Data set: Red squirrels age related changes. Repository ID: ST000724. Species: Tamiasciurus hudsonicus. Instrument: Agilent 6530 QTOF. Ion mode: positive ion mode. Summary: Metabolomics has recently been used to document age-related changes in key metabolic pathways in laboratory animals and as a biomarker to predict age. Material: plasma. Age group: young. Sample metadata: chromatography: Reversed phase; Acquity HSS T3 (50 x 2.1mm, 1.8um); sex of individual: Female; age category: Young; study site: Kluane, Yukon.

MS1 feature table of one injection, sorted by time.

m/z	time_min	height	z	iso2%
363.250	19.94	2.9e3	1	-
251.199	19.94	3.3e3	1	-
264.128	19.96	5.8e3	-	-
265.179	19.96	4.9e3	-	-
323.133	19.96	2.6e3	-	-
311.121	19.97	6.3e3	1	-
185.153	19.97	5.8e3	-	-
280.101	19.97	4.6e3	1	-
321.128	19.97	3.7e3	1	-
167.143	19.97	3.6e3	-	-
301.179	19.98	1.2e4	1	-
296.223	19.98	8.9e3	1	-
420.279	19.99	8.3e3	1	10
337.234	19.99	4.9e3	-	-
371.208	20.02	4.2e3	1	-
287.203	20.02	2.6e3	-	-
309.127	20.02	2.6e3	-	-
606.333	20.03	1.3e4	1	14
622.304	20.03	7.6e3	1	-
526.410	20.03	5.4e3	1	-
612.292	20.03	4.7e3	1	-
354.207	20.03	4.6e3	1	-
519.310	20.03	4.5e3	1	-
512.396	20.03	4.3e3	-	-
691.445	20.03	4.2e3	1	18
598.324	20.03	3.4e3	1	-
332.225	20.03	3.4e3	-	-
379.248	20.03	3.1e3	-	-
520.837	20.03	2.9e3	2	-
349.238	20.03	2.9e3	-	-
445.332	20.04	1.1e4	1	-
463.343	20.04	1.1e4	-	-
339.252	20.04	6.4e3	-	-
299.122	20.04	4.9e3	1	-
597.330	20.04	4.7e3	-	-
581.285	20.04	4.1e3	1	-
624.312	20.04	3.8e3	1	49
252.129	20.04	3.7e3	-	-
743.509	20.04	3.7e3	2	-
319.206	20.04	2.7e3	-	-
